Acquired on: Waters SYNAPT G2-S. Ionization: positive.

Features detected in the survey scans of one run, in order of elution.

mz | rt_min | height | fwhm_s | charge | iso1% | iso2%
200.129 | 2.04 | 1.1e3 | 49 | - | - | -
181.086 | 2.12 | 2.8e3 | 32 | - | - | -
252.086 | 2.12 | 2.6e3 | 34 | - | - | -
138.056 | 2.12 | 2.4e3 | 46 | - | - | -
205.047 | 2.12 | 1.6e3 | 46 | - | - | -
443.153 | 2.12 | 1.5e3 | 46 | - | - | -
151.112 | 2.12 | 1.2e3 | 114 | - | - | -
205.085 | 2.18 | 3.8e3 | 29 | - | - | -
139.040 | 2.18 | 3.5e3 | 42 | - | - | -
227.127 | 2.18 | 3.2e3 | 29 | - | - | -
469.204 | 2.18 | 2.9e3 | 37 | - | - | -
441.173 | 2.18 | 2.8e3 | 32 | - | - | -
467.190 | 2.18 | 2.6e3 | 37 | - | - | -
423.128 | 2.18 | 2.4e3 | 20 | - | - | -
225.074 | 2.18 | 2.4e3 | 49 | - | - | -
249.111 | 2.18 | 2.3e3 | 37 | - | - | -
247.098 | 2.18 | 2.3e3 | 20 | - | - | -
276.084 | 2.18 | 2.2e3 | 29 | - | - | -
341.122 | 2.18 | 1.9e3 | 44 | - | - | -
251.164 | 2.18 | 1.3e3 | 37 | - | - | -
114.092 | 2.26 | 2.9e3 | 29 | - | - | -
259.076 | 2.32 | 3.9e3 | 20 | - | - | -
353.085 | 2.32 | 3.3e3 | 20 | - | - | -
327.142 | 2.32 | 2.9e3 | 29 | - | - | -
313.162 | 2.32 | 2.2e3 | 25 | - | - | -
322.131 | 2.32 | 2.1e3 | 20 | - | - | -
263.091 | 2.40 | 3.4e3 | 20 | - | - | -
199.096 | 2.40 | 2.6e3 | 41 | - | - | -
221.117 | 2.40 | 2.6e3 | 20 | - | - | -
183.102 | 2.40 | 2.4e3 | 77 | - | - | -
128.063 | 2.40 | 2.1e3 | 32 | - | - | -
153.091 | 2.40 | 1.3e3 | 32 | - | - | -
415.157 | 2.40 | 1.1e3 | 25 | - | - | -
457.203 | 2.40 | 1.1e3 | 17 | - | - | -
311.146 | 2.46 | 3.7e3 | 57 | - | - | -
309.131 | 2.46 | 3.2e3 | 32 | - | - | -
133.065 | 2.46 | 2.4e3 | 20 | - | - | -
191.143 | 2.46 | 2.4e3 | 17 | - | - | -
385.110 | 2.46 | 2.4e3 | 20 | - | - | -
161.096 | 2.46 | 2.3e3 | 50 | - | - | -
305.099 | 2.46 | 2.2e3 | 32 | - | - | -
161.060 | 2.52 | 2.7e3 | 32 | - | - | -
335.075 | 2.52 | 2.7e3 | 29 | - | - | -
203.070 | 2.52 | 2.3e3 | 29 | - | - | -
290.141 | 2.52 | 1.9e3 | 29 | - | - | -
209.154 | 2.52 | 1.3e3 | 40 | - | - | -
453.173 | 2.52 | 1.0e3 | 32 | - | - | -
107.086 | 2.60 | 3.6e3 | 25 | - | - | -
193.121 | 2.60 | 3.5e3 | 17 | - | - | -
135.117 | 2.60 | 2.4e3 | 42 | - | - | -
393.116 | 2.60 | 2.0e3 | 17 | - | - | -
443.191 | 2.60 | 2.0e3 | 29 | - | - | -
405.115 | 2.60 | 1.7e3 | 64 | - | - | -
373.146 | 2.66 | 3.8e3 | 17 | - | - | -
445.167 | 2.66 | 2.2e3 | 25 | - | - | -
195.100 | 2.66 | 1.1e3 | 40 | - | - | -
270.170 | 2.66 | 7.4e2 | 29 | - | - | -
207.138 | 2.74 | 3.8e3 | 17 | - | - | -
387.128 | 2.74 | 3.6e3 | 24 | - | - | -
163.007 | 2.74 | 3.2e3 | 17 | - | - | -
121.102 | 2.74 | 2.7e3 | 49 | - | - | -
137.097 | 2.74 | 2.2e3 | 54 | - | - | -
201.164 | 2.74 | 1.9e3 | 49 | - | - | -
163.112 | 2.74 | 1.8e3 | 61 | - | - | -
279.092 | 2.74 | 1.6e3 | 69 | - | - | -
189.164 | 2.74 | 1.5e3 | 28 | - | - | -
161.133 | 2.74 | 1.1e3 | 65 | - | - | -
181.122 | 2.74 | 8.4e2 | 62 | - | - | -
183.115 | 2.74 | 7.2e2 | 28 | - | - | -
267.159 | 2.80 | 2.2e3 | 20 | - | - | -
297.130 | 2.80 | 2.1e3 | 29 | - | - | -
199.148 | 2.80 | 1.8e3 | 40 | - | - | -
249.148 | 2.80 | 1.5e3 | 81 | - | - | -
219.174 | 2.80 | 1.2e3 | 45 | - | - | -
239.109 | 2.80 | 8.5e2 | 25 | - | - | -
472.223 | 2.80 | 5.5e2 | 42 | - | - | -
201.125 | 2.88 | 3.4e3 | 15 | - | - | -
235.096 | 2.88 | 2.3e3 | 20 | - | - | -
251.090 | 2.88 | 2.2e3 | 20 | - | - | -
454.212 | 2.88 | 1.1e3 | 65 | - | - | -
325.162 | 2.88 | 8.2e2 | 20 | - | - | -
199.180 | 2.88 | 4.3e2 | 57 | - | - | -
281.137 | 2.94 | 3.3e3 | 12 | - | - | -
238.107 | 2.94 | 1.1e3 | 32 | - | - | -
305.135 | 3.00 | 6.1e2 | 17 | - | - | -
158.962 | 3.00 | 6.0e2 | 40 | - | - | -
265.105 | 3.08 | 3.3e3 | 33 | - | - | -
399.164 | 3.08 | 2.4e3 | 60 | - | - | -
235.133 | 3.08 | 2.3e3 | 20 | - | - | -
253.143 | 3.08 | 2.0e3 | 20 | - | - | -
455.225 | 3.08 | 1.7e3 | 37 | - | - | -
189.055 | 3.08 | 1.4e3 | 24 | - | - | -
217.122 | 3.08 | 1.4e3 | 65 | - | - | -
203.144 | 3.08 | 7.1e2 | 44 | - | - | -
201.956 | 3.08 | 6.4e2 | 45 | - | - | -
451.156 | 3.08 | 5.3e2 | 40 | - | - | -
332.151 | 3.14 | 2.4e3 | 32 | - | - | -
295.188 | 3.14 | 2.1e3 | 48 | - | - | -
265.144 | 3.14 | 1.8e3 | 25 | - | - | -
147.117 | 3.14 | 1.8e3 | 77 | - | - | -
411.164 | 3.14 | 1.7e3 | 21 | - | - | -
384.135 | 3.14 | 1.6e3 | 13 | - | - | -
315.126 | 3.14 | 9.8e2 | 45 | - | - | -
467.156 | 3.14 | 9.1e2 | 37 | - | - | -
122.027 | 3.14 | 7.6e2 | 24 | - | - | -
357.189 | 3.14 | 7.1e2 | 32 | - | - | -
117.935 | 3.14 | 5.6e2 | 57 | - | - | -
449.178 | 3.22 | 3.7e3 | 24 | - | - | -
120.081 | 3.22 | 3.3e3 | 37 | - | - | -
123.081 | 3.22 | 3.3e3 | 17 | - | - | -
153.055 | 3.22 | 2.8e3 | 20 | - | - | -
140.069 | 3.22 | 2.0e3 | 45 | - | - | -
243.120 | 3.22 | 2.0e3 | 17 | - | - | -
173.133 | 3.22 | 1.7e3 | 65 | - | - | -
337.162 | 3.22 | 1.7e3 | 48 | - | - | -
231.101 | 3.22 | 1.2e3 | 25 | - | - | -
261.149 | 3.22 | 8.1e2 | 32 | - | - | -
431.191 | 3.22 | 6.7e2 | 45 | - | - | -
146.061 | 3.27 | 3.1e3 | 21 | - | - | -
273.167 | 3.27 | 2.9e3 | 17 | - | - | -
253.105 | 3.27 | 2.4e3 | 17 | - | - | -
365.160 | 3.27 | 2.3e3 | 33 | - | - | -
301.077 | 3.27 | 1.1e3 | 48 | - | - | -
139.989 | 3.27 | 1.0e3 | 60 | - | - | -
217.105 | 3.27 | 8.6e2 | 60 | - | - | -
190.934 | 3.27 | 8.4e2 | 60 | - | - | -
149.024 | 3.27 | 8.4e2 | 28 | - | - | -
428.161 | 3.27 | 5.6e2 | 33 | - | - | -
114.972 | 3.27 | 5.1e2 | 53 | - | - | -
167.918 | 3.27 | 4.1e2 | 32 | - | - | -
165.092 | 3.35 | 3.6e3 | 20 | - | - | -
379.138 | 3.35 | 3.2e3 | 15 | - | - | -
397.148 | 3.35 | 2.2e3 | 12 | - | - | -
229.141 | 3.35 | 2.2e3 | 23 | - | - | -
351.142 | 3.35 | 1.6e3 | 28 | - | - | -
232.102 | 3.35 | 1.5e3 | 25 | - | - | -
293.173 | 3.35 | 1.4e3 | 35 | - | - | -
453.112 | 3.35 | 1.2e3 | 28 | - | - | -
277.142 | 3.35 | 1.0e3 | 40 | - | - | -
151.922 | 3.35 | 5.2e2 | 37 | - | - | -
130.967 | 3.35 | 5.1e2 | 60 | - | - | -
401.118 | 3.41 | 2.9e3 | 20 | - | - | -
409.146 | 3.41 | 2.4e3 | 17 | - | - | -
175.149 | 3.41 | 1.8e3 | 17 | - | - | -
239.127 | 3.41 | 1.5e3 | 57 | - | - | -
229.085 | 3.41 | 1.4e3 | 28 | - | - | -
409.185 | 3.41 | 1.4e3 | 28 | - | - | -
233.154 | 3.41 | 1.1e3 | 23 | - | - | -
159.957 | 3.41 | 9.5e2 | 65 | - | - | -
371.167 | 3.41 | 7.5e2 | 20 | - | - | -
331.114 | 3.41 | 3.4e2 | 28 | - | - | -
125.097 | 3.47 | 1.6e3 | 20 | - | - | -
405.173 | 3.47 | 9.8e2 | 32 | - | - | -
209.940 | 3.47 | 6.6e2 | 37 | - | - | -
367.136 | 3.55 | 3.4e3 | 45 | - | - | -
309.166 | 3.55 | 1.4e3 | 20 | - | - | -
112.956 | 3.55 | 6.0e2 | 48 | - | - | -
379.138 | 3.61 | 2.3e3 | 17 | - | - | -
394.196 | 3.61 | 1.0e3 | 25 | - | - | -
307.115 | 3.69 | 3.2e3 | 8 | - | - | -
293.137 | 3.69 | 3.2e3 | 20 | - | - | -
509.162 | 3.69 | 3.1e3 | 12 | - | - | -
429.187 | 3.69 | 2.8e3 | 32 | - | - | -
305.137 | 3.69 | 2.2e3 | 21 | - | - | -
304.157 | 3.69 | 2.2e3 | 24 | - | - | -
191.144 | 3.69 | 2.2e3 | 45 | - | - | -
471.220 | 3.69 | 2.1e3 | 20 | - | - | -
333.132 | 3.69 | 1.9e3 | 37 | - | - | -
231.137 | 3.69 | 1.7e3 | 17 | - | - | -
349.074 | 3.69 | 1.7e3 | 17 | - | - | -
349.094 | 3.69 | 1.2e3 | 17 | - | - | -
453.084 | 3.69 | 1.2e3 | 17 | - | - | -
232.997 | 3.69 | 8.8e2 | 74 | - | - | -
213.128 | 3.75 | 3.8e3 | 17 | - | - | -
301.143 | 3.75 | 3.2e3 | 17 | - | - | -
207.101 | 3.75 | 3.1e3 | 17 | - | - | -
239.107 | 3.75 | 2.9e3 | 15 | - | - | -
211.112 | 3.75 | 2.9e3 | 17 | - | - | -
197.132 | 3.75 | 2.8e3 | 17 | - | - | -
172.976 | 3.75 | 2.8e3 | 20 | - | - | -
319.062 | 3.75 | 2.5e3 | 17 | - | - | -
215.107 | 3.75 | 2.4e3 | 17 | - | - | -
303.090 | 3.75 | 2.3e3 | 17 | - | - | -
419.102 | 3.75 | 2.2e3 | 25 | - | - | -
152.062 | 3.75 | 2.2e3 | 25 | - | - | -
165.070 | 3.75 | 2.2e3 | 33 | - | - | -
401.141 | 3.75 | 1.6e3 | 37 | - | - | -
321.167 | 3.75 | 1.6e3 | 37 | - | - | -
165.055 | 3.75 | 1.5e3 | 32 | - | - | -
183.081 | 3.75 | 1.4e3 | 33 | - | - | -
185.132 | 3.75 | 1.4e3 | 12 | - | - | -
376.023 | 3.75 | 1.4e3 | 17 | - | - | -
167.975 | 3.75 | 6.5e2 | 25 | - | - | -
189.091 | 3.83 | 3.2e3 | 37 | - | - | -
263.089 | 3.83 | 2.5e3 | 25 | - | - | -
261.111 | 3.83 | 2.3e3 | 28 | - | - | -
211.132 | 3.83 | 2.2e3 | 20 | - | - | -
481.131 | 3.83 | 2.0e3 | 17 | - | - | -
355.171 | 3.83 | 1.3e3 | 20 | - | - | -
205.085 | 3.83 | 7.5e2 | 25 | - | - | -
269.137 | 3.88 | 2.1e3 | 20 | - | - | -
204.088 | 3.94 | 3.8e3 | 20 | - | - | -
181.101 | 3.94 | 3.5e3 | 20 | - | - | -
195.117 | 3.94 | 3.1e3 | 24 | - | - | -
142.078 | 3.94 | 2.9e3 | 24 | - | - | -
153.070 | 3.94 | 2.6e3 | 33 | - | - | -
223.112 | 3.94 | 2.5e3 | 20 | - | - | -
127.055 | 3.94 | 2.1e3 | 29 | - | - | -
167.086 | 3.94 | 1.6e3 | 29 | - | - | -
174.013 | 3.94 | 1.2e3 | 29 | - | - | -
455.085 | 3.94 | 9.2e2 | 40 | - | - | -
474.200 | 3.94 | 8.7e2 | 33 | - | - | -
336.065 | 3.94 | 7.5e2 | 29 | - | - | -
196.976 | 3.94 | 4.4e2 | 25 | - | - | -
434.065 | 4.02 | 3.9e3 | 12 | 1 | 47 | -
217.087 | 4.02 | 3.7e3 | 37 | - | - | -
416.122 | 4.02 | 3.6e3 | 13 | - | - | -
201.049 | 4.02 | 2.7e3 | 20 | - | - | -
168.081 | 4.02 | 1.9e3 | 29 | - | - | -
277.052 | 4.02 | 1.8e3 | 24 | - | - | -
179.055 | 4.02 | 1.3e3 | 12 | - | - | -
113.024 | 4.02 | 1.0e3 | 29 | - | - | -
318.054 | 4.02 | 9.5e2 | 20 | - | - | -
152.987 | 4.02 | 8.3e2 | 29 | - | - | -
423.127 | 4.08 | 3.3e3 | 32 | - | - | -
471.183 | 4.08 | 3.1e3 | 29 | - | - | -
247.095 | 4.08 | 1.4e3 | 45 | - | - | -
301.075 | 4.08 | 9.1e2 | 79 | - | - | -
233.077 | 4.08 | 5.6e2 | 37 | - | - | -
358.049 | 4.16 | 3.6e3 | 13 | - | - | -
430.034 | 4.16 | 3.3e3 | 13 | - | - | -
473.176 | 4.16 | 3.1e3 | 17 | - | - | -
473.199 | 4.16 | 3.0e3 | 33 | - | - | -
203.047 | 4.16 | 3.0e3 | 17 | - | - | -
469.063 | 4.16 | 2.8e3 | 32 | - | - | -
229.054 | 4.16 | 2.6e3 | 17 | - | - | -
285.112 | 4.16 | 2.5e3 | 12 | - | - | -
326.196 | 4.16 | 2.1e3 | 37 | - | - | -
269.117 | 4.16 | 1.6e3 | 17 | - | - | -
448.044 | 4.16 | 1.4e3 | 13 | - | - | -
523.252 | 4.16 | 1.3e3 | 25 | - | - | -
297.168 | 4.16 | 1.3e3 | 117 | - | - | -
231.102 | 4.16 | 1.1e3 | 24 | - | - | -
526.088 | 4.16 | 1.0e3 | 52 | - | - | -
182.042 | 4.16 | 6.4e2 | 24 | - | - | -
454.102 | 4.22 | 1.1e3 | 29 | - | - | -
414.268 | 4.22 | 9.6e2 | 57 | - | - | -
468.063 | 4.22 | 8.5e2 | 24 | - | - | -
409.146 | 4.30 | 2.9e3 | 17 | - | - | -
221.078 | 4.30 | 4.3e2 | 57 | - | - | -
199.075 | 4.36 | 3.6e3 | 29 | - | - | -
163.112 | 4.36 | 3.5e3 | 17 | - | - | -
201.128 | 4.36 | 3.4e3 | 29 | - | - | -
165.128 | 4.36 | 3.0e3 | 29 | - | - | -
133.101 | 4.36 | 2.3e3 | 17 | - | - | -
187.112 | 4.36 | 2.0e3 | 17 | - | - | -
132.081 | 4.36 | 1.9e3 | 24 | - | - | -
109.102 | 4.36 | 1.4e3 | 33 | - | - | -
175.148 | 4.36 | 1.1e3 | 33 | - | - | -
325.162 | 4.36 | 7.9e2 | 53 | - | - | -
205.086 | 4.36 | 5.4e2 | 29 | - | - | -
203.071 | 4.42 | 3.8e3 | 17 | - | - | -
116.063 | 4.42 | 3.5e3 | 29 | - | - | -
195.138 | 4.42 | 3.4e3 | 20 | - | - | -
153.070 | 4.42 | 3.4e3 | 16 | - | - | -
135.081 | 4.42 | 3.3e3 | 16 | - | - | -
291.031 | 4.50 | 3.3e3 | 33 | - | - | -
407.131 | 4.50 | 2.5e3 | 25 | - | - | -
115.040 | 4.50 | 2.2e3 | 20 | - | - | -
147.039 | 4.50 | 1.7e3 | 24 | - | - | -
309.168 | 4.50 | 9.8e2 | 37 | - | - | -
171.150 | 4.50 | 9.3e2 | 215 | - | - | -
469.204 | 4.50 | 4.4e2 | 29 | - | - | -
479.092 | 4.50 | 4.1e2 | 40 | - | - | -
281.077 | 4.56 | 3.7e3 | 24 | - | - | -
223.073 | 4.56 | 3.7e3 | 28 | - | - | -
292.038 | 4.56 | 2.6e3 | 24 | - | - | -
129.070 | 4.56 | 2.1e3 | 12 | - | - | -
293.032 | 4.56 | 2.1e3 | 29 | - | - | -
387.164 | 4.56 | 1.3e3 | 29 | - | - | -
339.178 | 4.56 | 8.6e2 | 70 | - | - | -
797.252 | 4.64 | 3.5e3 | 23 | - | - | -
147.081 | 4.64 | 2.6e3 | 17 | - | - | -
235.132 | 4.64 | 2.1e3 | 21 | - | - | -
221.116 | 4.64 | 8.6e2 | 35 | - | - | -
419.131 | 4.70 | 3.4e3 | 20 | - | - | -
223.169 | 4.70 | 3.3e3 | 28 | - | - | -
229.142 | 4.70 | 2.0e3 | 17 | - | - | -
281.172 | 4.70 | 1.8e3 | 32 | - | - | -
223.095 | 4.70 | 1.6e3 | 40 | - | - | -
297.135 | 4.70 | 5.9e2 | 32 | - | - | -
114.971 | 4.70 | 5.9e2 | 90 | - | - | -
453.208 | 4.78 | 1.9e3 | 25 | 1 | 20 | -
243.100 | 4.78 | 1.7e3 | 17 | - | - | -
126.972 | 4.78 | 1.1e3 | 204 | - | - | -
486.233 | 4.78 | 4.8e2 | 40 | - | - | -
223.907 | 4.78 | 4.1e2 | 61 | - | - | -
124.956 | 4.78 | 2.9e2 | 40 | - | - | -
233.153 | 4.84 | 2.7e3 | 16 | - | - | -
411.162 | 4.84 | 1.8e3 | 20 | 1 | 24 | -
307.115 | 4.84 | 1.8e3 | 40 | - | - | -
193.159 | 4.84 | 1.5e3 | 48 | - | - | -
201.956 | 4.84 | 4.0e2 | 56 | - | - | -
276.159 | 4.89 | 3.4e3 | 16 | - | - | -
165.091 | 4.89 | 2.8e3 | 20 | - | - | -
451.094 | 4.89 | 1.5e3 | 28 | - | - | -
263.164 | 4.89 | 3.3e2 | 31 | - | - | -
203.107 | 4.97 | 3.7e3 | 25 | - | - | -
501.099 | 4.97 | 3.0e3 | 25 | - | - | -
116.951 | 4.97 | 5.2e2 | 40 | - | - | -
187.127 | 4.97 | 4.4e2 | 68 | - | - | -
319.150 | 4.97 | 3.0e2 | 25 | - | - | -
403.136 | 5.03 | 3.7e3 | 28 | - | - | -
297.167 | 5.03 | 3.4e3 | 28 | - | - | -
443.129 | 5.03 | 3.2e3 | 16 | - | - | -
181.086 | 5.03 | 1.2e3 | 20 | - | - | -
144.992 | 5.03 | 1.2e3 | 48 | - | - | -
264.159 | 5.03 | 7.7e2 | 23 | - | - | -
207.110 | 5.03 | 6.8e2 | 31 | - | - | -
220.111 | 5.03 | 4.1e2 | 35 | - | - | -
135.993 | 5.03 | 2.0e2 | 28 | - | - | -
431.187 | 5.11 | 1.9e3 | 21 | - | - | -
223.133 | 5.11 | 1.7e3 | 16 | - | - | -
159.957 | 5.11 | 1.3e3 | 80 | - | - | -
467.187 | 5.11 | 9.9e2 | 23 | - | - | -
287.099 | 5.11 | 4.5e2 | 23 | - | - | -
174.128 | 5.11 | 2.6e2 | 33 | - | - | -
213.923 | 5.11 | 1.9e2 | 23 | - | - | -
207.101 | 5.17 | 2.0e3 | 16 | - | - | -
383.132 | 5.17 | 1.9e3 | 15 | - | - | -
208.943 | 5.17 | 5.6e2 | 64 | - | - | -
189.129 | 5.17 | 3.0e2 | 25 | - | - | -
137.988 | 5.25 | 3.0e3 | 134 | - | - | -
113.964 | 5.25 | 2.5e3 | 108 | - | - | -
233.079 | 5.25 | 2.2e3 | 15 | - | - | -
191.143 | 5.25 | 1.4e3 | 12 | - | - | -
141.959 | 5.25 | 9.7e2 | 110 | - | - | -
149.023 | 5.25 | 9.2e2 | 15 | - | - | -
151.923 | 5.25 | 8.5e2 | 76 | - | - | -
209.940 | 5.25 | 7.3e2 | 53 | - | - | -
182.058 | 5.25 | 3.6e2 | 35 | - | - | -
136.049 | 5.25 | 3.3e2 | 40 | - | - | -
179.917 | 5.25 | 3.1e2 | 31 | - | - | -
209.928 | 5.25 | 2.8e2 | 53 | - | - | -
282.224 | 5.25 | 2.4e2 | 31 | - | - | -
195.912 | 5.30 | 3.1e3 | 56 | - | - | -
385.146 | 5.30 | 2.6e3 | 16 | - | - | -
190.934 | 5.30 | 1.8e3 | 56 | - | - | -
217.159 | 5.30 | 1.7e3 | 16 | - | - | -
268.910 | 5.30 | 1.1e3 | 20 | - | - | -
158.962 | 5.30 | 1.0e3 | 101 | - | - | -
125.987 | 5.30 | 9.0e2 | 204 | - | - | -
136.932 | 5.30 | 8.9e2 | 28 | - | - | -
218.928 | 5.30 | 8.8e2 | 72 | - | - | -
245.895 | 5.30 | 6.7e2 | 20 | - | - | -
142.967 | 5.30 | 6.6e2 | 57 | - | - | -
167.917 | 5.30 | 6.6e2 | 85 | - | - | -
237.935 | 5.30 | 5.6e2 | 36 | - | - | -
191.940 | 5.30 | 4.5e2 | 85 | - | - | -
117.960 | 5.30 | 3.2e2 | 35 | - | - | -
407.131 | 5.36 | 2.0e3 | 23 | - | - | -
331.210 | 5.36 | 9.1e2 | 23 | - | - | -
112.956 | 5.36 | 9.1e2 | 65 | - | - | -
117.935 | 5.36 | 8.9e2 | 93 | - | - | -
236.939 | 5.36 | 6.2e2 | 85 | - | - | -
145.931 | 5.36 | 3.4e2 | 49 | - | - | -
181.934 | 5.36 | 3.4e2 | 48 | - | - | -
229.123 | 5.44 | 3.6e3 | 25 | - | - | -
123.081 | 5.44 | 2.5e3 | 23 | 1 | 15 | -
203.107 | 5.44 | 1.7e3 | 25 | - | - | -
287.095 | 5.44 | 6.1e2 | 32 | - | - | -
497.141 | 5.50 | 3.2e3 | 13 | - | - | -
213.128 | 5.50 | 1.9e3 | 16 | - | - | -
316.211 | 5.50 | 7.1e2 | 32 | - | - | -
404.169 | 5.50 | 7.0e2 | 20 | - | - | -
102.014 | 5.50 | 4.1e2 | 64 | - | - | -
116.976 | 5.50 | 4.0e2 | 51 | - | - | -
171.117 | 5.58 | 3.8e3 | 17 | - | - | -
416.191 | 5.58 | 3.6e3 | 21 | - | - | -
210.055 | 5.58 | 3.6e3 | 21 | - | - | -
172.977 | 5.58 | 2.9e3 | 28 | - | - | -
237.128 | 5.58 | 2.4e3 | 24 | - | - | -
401.178 | 5.58 | 2.4e3 | 25 | - | - | -
219.060 | 5.58 | 2.3e3 | 21 | - | - | -
309.112 | 5.58 | 2.2e3 | 32 | - | - | -
225.127 | 5.58 | 2.0e3 | 17 | - | - | -
441.209 | 5.58 | 1.9e3 | 25 | - | - | -
473.199 | 5.58 | 1.5e3 | 20 | - | - | -
331.063 | 5.58 | 1.5e3 | 17 | - | - | -
409.022 | 5.58 | 1.3e3 | 20 | - | - | -
251.164 | 5.58 | 1.1e3 | 20 | - | - | -
505.098 | 5.58 | 5.4e2 | 21 | - | - | -
199.180 | 5.58 | 4.0e2 | 51 | - | - | -
232.999 | 5.58 | 4.0e2 | 28 | - | - | -
101.940 | 5.58 | 3.7e2 | 51 | - | - | -
409.183 | 5.64 | 1.6e3 | 37 | - | - | -
115.966 | 5.64 | 7.7e2 | 93 | - | - | -
425.141 | 5.71 | 3.5e3 | 50 | - | - | -
125.097 | 5.71 | 2.8e3 | 17 | - | - | -
345.188 | 5.71 | 2.6e3 | 37 | - | - | -
